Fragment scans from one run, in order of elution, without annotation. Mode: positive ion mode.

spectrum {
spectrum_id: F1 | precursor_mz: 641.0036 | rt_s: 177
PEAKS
518.0019 (I=9)
540.0085 (I=6)
562.0076 (I=6)
582.0344 (I=6)
601.9504 (I=8)
602.0242 (I=100)
603.0219 (I=15)
622.0282 (I=13)
641.0097 (I=17)
}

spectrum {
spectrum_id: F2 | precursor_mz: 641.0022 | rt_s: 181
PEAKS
477.9793 (I=7)
518.0125 (I=5)
540.0060 (I=8)
582.0099 (I=7)
602.0219 (I=100)
603.0253 (I=24)
622.0215 (I=6)
637.9891 (I=8)
}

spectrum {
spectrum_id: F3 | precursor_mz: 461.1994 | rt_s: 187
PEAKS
459.1848 (I=41)
461.1993 (I=100)
}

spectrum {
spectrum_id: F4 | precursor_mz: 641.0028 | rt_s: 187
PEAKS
86.0964 (I=6)
129.1022 (I=11)
518.0031 (I=5)
582.0139 (I=10)
602.0198 (I=100)
603.0210 (I=14)
641.0013 (I=8)
}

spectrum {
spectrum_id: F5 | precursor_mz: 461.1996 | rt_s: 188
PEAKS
102.0926 (I=3)
145.0496 (I=3)
459.1838 (I=21)
461.2011 (I=100)
}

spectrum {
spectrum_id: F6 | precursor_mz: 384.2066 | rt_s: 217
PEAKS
72.0810 (I=4)
123.1170 (I=3)
156.1391 (I=19)
157.1436 (I=3)
178.1221 (I=26)
179.1246 (I=2)
183.1504 (I=31)
184.1539 (I=4)
196.1330 (I=3)
205.1315 (I=100)
206.1346 (I=5)
331.2168 (I=7)
384.2079 (I=3)
}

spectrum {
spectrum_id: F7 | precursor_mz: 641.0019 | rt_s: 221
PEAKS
86.0971 (I=5)
129.1016 (I=6)
540.0090 (I=7)
582.0168 (I=7)
602.0209 (I=100)
603.0217 (I=15)
637.9710 (I=6)
641.0040 (I=7)
}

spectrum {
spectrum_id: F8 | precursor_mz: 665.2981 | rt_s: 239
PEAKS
84.0814 (I=4)
120.0792 (I=3)
129.1022 (I=6)
245.0972 (I=3)
475.2171 (I=3)
602.0321 (I=5)
622.0313 (I=20)
623.0450 (I=3)
661.8605 (I=4)
663.2840 (I=4)
665.3024 (I=100)
}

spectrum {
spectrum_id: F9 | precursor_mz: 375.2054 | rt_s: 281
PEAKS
102.0930 (I=4)
121.0518 (I=5)
135.0648 (I=6)
148.0770 (I=4)
247.9302 (I=3)
297.9081 (I=3)
373.1872 (I=17)
375.2047 (I=100)
}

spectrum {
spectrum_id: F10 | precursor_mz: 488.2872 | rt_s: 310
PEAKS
403.2382 (I=17)
404.2421 (I=6)
428.8490 (I=5)
446.8632 (I=6)
488.2870 (I=100)
}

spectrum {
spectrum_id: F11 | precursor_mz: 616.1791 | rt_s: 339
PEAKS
311.9497 (I=1)
331.9540 (I=2)
349.9584 (I=2)
351.9606 (I=2)
391.9780 (I=2)
393.9665 (I=4)
413.9766 (I=4)
415.9724 (I=4)
455.9799 (I=4)
475.9931 (I=4)
477.9898 (I=4)
498.1418 (I=2)
540.0030 (I=18)
555.1708 (I=3)
557.1633 (I=32)
558.0120 (I=8)
558.1702 (I=12)
559.1565 (I=3)
614.1818 (I=7)
616.1755 (I=100)
}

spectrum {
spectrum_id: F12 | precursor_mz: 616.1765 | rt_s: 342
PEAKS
498.1504 (I=1)
543.1494 (I=1)
555.1684 (I=2)
556.1706 (I=1)
557.1640 (I=28)
558.1661 (I=11)
559.1707 (I=2)
614.1823 (I=8)
616.1767 (I=100)
}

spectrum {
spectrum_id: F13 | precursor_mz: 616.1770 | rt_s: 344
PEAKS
498.1515 (I=1)
555.1689 (I=2)
556.1706 (I=1)
557.1639 (I=28)
558.1674 (I=11)
559.1700 (I=2)
614.1815 (I=7)
616.1773 (I=100)
}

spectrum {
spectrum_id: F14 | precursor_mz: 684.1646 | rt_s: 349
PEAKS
437.1949 (I=11)
498.1508 (I=11)
519.1357 (I=5)
521.1384 (I=41)
522.1433 (I=19)
539.1532 (I=7)
550.1733 (I=3)
579.1456 (I=7)
580.1530 (I=5)
592.1818 (I=4)
594.1163 (I=6)
594.1696 (I=46)
595.1698 (I=18)
596.1677 (I=4)
612.1794 (I=11)
613.1768 (I=4)
638.1597 (I=7)
639.1492 (I=4)
654.1749 (I=6)
655.1671 (I=4)
656.1124 (I=9)
656.1703 (I=100)
657.1732 (I=51)
658.1761 (I=11)
681.4564 (I=7)
}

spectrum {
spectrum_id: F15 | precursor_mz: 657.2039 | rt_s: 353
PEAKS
557.1619 (I=10)
558.1666 (I=4)
614.1801 (I=7)
615.1796 (I=3)
616.1771 (I=100)
617.1795 (I=44)
618.1820 (I=9)
}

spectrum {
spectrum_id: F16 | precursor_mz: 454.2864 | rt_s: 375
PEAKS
239.2395 (I=2)
244.0853 (I=2)
255.2327 (I=100)
256.2354 (I=20)
257.2488 (I=3)
282.2825 (I=2)
313.2738 (I=26)
314.2768 (I=8)
454.2859 (I=2)
}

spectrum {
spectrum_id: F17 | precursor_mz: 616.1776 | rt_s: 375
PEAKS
255.2331 (I=1)
256.2343 (I=1)
286.9915 (I=1)
351.9677 (I=1)
393.9735 (I=2)
413.9794 (I=2)
415.9797 (I=1)
437.2013 (I=1)
455.9919 (I=1)
475.9923 (I=1)
477.9844 (I=2)
498.1545 (I=1)
540.0085 (I=4)
555.1758 (I=1)
557.1641 (I=29)
558.0165 (I=2)
558.1667 (I=15)
559.1646 (I=2)
572.1517 (I=1)
573.1654 (I=1)
614.1780 (I=10)
614.3300 (I=1)
616.1768 (I=100)
}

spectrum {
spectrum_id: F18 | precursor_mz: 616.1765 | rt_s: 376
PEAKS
104.1079 (I=1)
255.2349 (I=3)
286.9915 (I=1)
287.9481 (I=1)
289.9411 (I=1)
331.9603 (I=1)
343.1936 (I=1)
351.9654 (I=1)
393.9709 (I=3)
413.9785 (I=1)
415.9736 (I=2)
455.9850 (I=2)
475.9968 (I=2)
477.9874 (I=3)
498.1525 (I=1)
500.1593 (I=1)
509.2088 (I=1)
540.0070 (I=7)
544.1578 (I=1)
555.1703 (I=2)
556.1693 (I=2)
557.1636 (I=38)
558.0174 (I=3)
558.1171 (I=2)
558.1664 (I=12)
559.1710 (I=4)
560.1778 (I=1)
572.1559 (I=2)
573.1522 (I=1)
614.1781 (I=9)
616.1768 (I=100)
}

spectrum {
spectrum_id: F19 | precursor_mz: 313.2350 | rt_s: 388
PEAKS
149.0602 (I=5)
154.9459 (I=8)
184.0750 (I=10)
313.2373 (I=100)
}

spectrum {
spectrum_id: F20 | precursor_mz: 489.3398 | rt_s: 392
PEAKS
86.0987 (I=1)
102.0920 (I=2)
269.2488 (I=21)
270.2503 (I=6)
366.2970 (I=1)
437.1883 (I=1)
489.3402 (I=100)
}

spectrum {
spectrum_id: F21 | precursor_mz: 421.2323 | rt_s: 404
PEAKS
146.9819 (I=34)
203.0450 (I=5)
221.0547 (I=28)
285.1133 (I=5)
321.1433 (I=52)
322.1532 (I=6)
343.1976 (I=5)
359.1866 (I=6)
377.1987 (I=5)
419.1834 (I=78)
421.2311 (I=100)
}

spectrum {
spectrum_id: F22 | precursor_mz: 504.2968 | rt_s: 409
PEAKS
102.0915 (I=12)
104.1068 (I=4)
184.0759 (I=5)
283.2632 (I=100)
284.2673 (I=21)
285.2690 (I=3)
380.3129 (I=7)
381.3198 (I=2)
504.2960 (I=28)
}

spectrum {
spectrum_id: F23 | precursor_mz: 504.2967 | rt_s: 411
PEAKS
102.0916 (I=10)
283.2639 (I=100)
284.2677 (I=22)
380.3138 (I=6)
504.2967 (I=23)
}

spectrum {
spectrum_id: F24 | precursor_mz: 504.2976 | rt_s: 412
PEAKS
102.0917 (I=11)
206.0699 (I=4)
222.0408 (I=2)
283.2640 (I=100)
284.2667 (I=21)
285.2695 (I=3)
380.3163 (I=6)
504.2978 (I=23)
}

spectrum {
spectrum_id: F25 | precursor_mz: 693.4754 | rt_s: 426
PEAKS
184.0732 (I=10)
220.9337 (I=1)
297.2813 (I=1)
546.3555 (I=1)
549.4959 (I=2)
693.4766 (I=100)
}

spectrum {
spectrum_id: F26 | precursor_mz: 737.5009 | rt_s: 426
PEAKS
164.0112 (I=5)
184.0739 (I=91)
185.0778 (I=6)
488.2843 (I=4)
546.3506 (I=5)
558.4887 (I=6)
575.4987 (I=4)
599.5041 (I=15)
600.5102 (I=6)
734.5693 (I=6)
737.5031 (I=100)
}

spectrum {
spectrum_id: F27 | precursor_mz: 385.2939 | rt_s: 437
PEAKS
143.0884 (I=3)
163.0176 (I=3)
283.2612 (I=21)
284.2718 (I=4)
297.2811 (I=10)
310.3069 (I=2)
337.2008 (I=2)
385.2934 (I=100)
}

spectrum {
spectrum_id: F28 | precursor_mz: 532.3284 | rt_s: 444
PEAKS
102.0922 (I=12)
146.9723 (I=2)
311.2321 (I=2)
311.2948 (I=100)
312.2980 (I=22)
408.3417 (I=5)
532.3274 (I=36)
}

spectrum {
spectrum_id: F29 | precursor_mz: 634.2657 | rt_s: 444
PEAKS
142.9384 (I=5)
184.0740 (I=2)
204.0305 (I=17)
311.2955 (I=100)
312.2982 (I=21)
313.3022 (I=2)
368.3512 (I=17)
369.3520 (I=3)
510.2836 (I=36)
511.2862 (I=10)
512.2878 (I=3)
534.3217 (I=2)
634.2673 (I=40)
}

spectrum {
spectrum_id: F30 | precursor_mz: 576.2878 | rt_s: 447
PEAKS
132.1014 (I=11)
150.1136 (I=20)
184.0734 (I=4)
212.0586 (I=40)
213.0631 (I=4)
214.0511 (I=3)
230.0701 (I=100)
231.0730 (I=10)
232.0684 (I=7)
292.0163 (I=15)
310.0283 (I=3)
311.2943 (I=17)
312.2961 (I=4)
416.3742 (I=5)
437.2008 (I=2)
496.3277 (I=7)
497.3291 (I=2)
}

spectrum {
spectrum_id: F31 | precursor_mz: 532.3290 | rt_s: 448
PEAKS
102.0920 (I=12)
311.2954 (I=100)
312.2987 (I=22)
313.3025 (I=2)
408.3455 (I=8)
409.3484 (I=2)
532.3286 (I=37)
}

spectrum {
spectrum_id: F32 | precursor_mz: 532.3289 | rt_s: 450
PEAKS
102.0915 (I=12)
311.2952 (I=100)
312.2987 (I=25)
313.3024 (I=3)
408.3457 (I=8)
409.3472 (I=2)
532.3291 (I=35)
}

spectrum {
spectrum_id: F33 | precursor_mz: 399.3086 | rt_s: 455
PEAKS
175.0179 (I=4)
184.0764 (I=2)
198.9660 (I=1)
231.0812 (I=2)
283.2393 (I=1)
283.2648 (I=2)
297.2784 (I=1)
311.1866 (I=1)
311.2944 (I=18)
312.2993 (I=4)
329.2033 (I=1)
337.2016 (I=1)
339.2237 (I=2)
399.3085 (I=100)
}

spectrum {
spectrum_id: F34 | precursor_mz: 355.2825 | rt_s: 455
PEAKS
125.0007 (I=4)
184.0747 (I=11)
185.0775 (I=7)
264.2676 (I=8)
265.2744 (I=4)
303.1844 (I=4)
355.2827 (I=100)
}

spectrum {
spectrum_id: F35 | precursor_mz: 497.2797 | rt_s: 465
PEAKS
184.0754 (I=16)
212.0609 (I=7)
230.0688 (I=6)
311.2940 (I=8)
362.2571 (I=13)
371.2679 (I=24)
371.7693 (I=6)
380.2697 (I=9)
441.2206 (I=29)
442.2184 (I=15)
494.5304 (I=6)
494.5649 (I=8)
497.2794 (I=100)
}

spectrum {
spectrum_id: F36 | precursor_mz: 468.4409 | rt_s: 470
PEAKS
85.0288 (I=5)
102.0913 (I=9)
140.0688 (I=12)
311.2943 (I=51)
312.3010 (I=8)
328.3200 (I=19)
329.3262 (I=4)
368.3537 (I=100)
369.3012 (I=4)
369.3555 (I=40)
370.3587 (I=4)
412.3880 (I=4)
465.3664 (I=4)
468.4448 (I=54)
}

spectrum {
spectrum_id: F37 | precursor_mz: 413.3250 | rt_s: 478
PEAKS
311.2952 (I=90)
312.2993 (I=18)
313.3034 (I=3)
337.2048 (I=2)
413.3241 (I=100)
}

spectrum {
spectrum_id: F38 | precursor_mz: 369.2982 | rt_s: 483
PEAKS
311.2948 (I=28)
312.2935 (I=6)
369.2979 (I=100)
}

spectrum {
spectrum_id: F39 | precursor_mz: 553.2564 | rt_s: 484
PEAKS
171.0665 (I=2)
311.2999 (I=4)
319.1895 (I=2)
337.2068 (I=10)
338.2052 (I=2)
355.2155 (I=3)
419.1801 (I=3)
502.3322 (I=5)
503.3339 (I=1)
504.3441 (I=1)
506.3640 (I=2)
513.2779 (I=1)
553.2557 (I=100)
}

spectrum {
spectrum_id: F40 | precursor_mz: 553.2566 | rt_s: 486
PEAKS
171.0659 (I=5)
184.0735 (I=4)
311.2946 (I=9)
319.1922 (I=6)
337.2065 (I=18)
338.2097 (I=5)
339.2264 (I=9)
355.2155 (I=4)
419.1841 (I=4)
502.3266 (I=10)
506.3598 (I=8)
550.6290 (I=4)
553.2569 (I=100)
}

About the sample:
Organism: Mus musculus
Acquired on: impact
Preparation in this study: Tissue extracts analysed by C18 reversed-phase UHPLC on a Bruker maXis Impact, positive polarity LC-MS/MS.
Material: vagina
Method: C18 RP-UHPLC positive maXis Impact
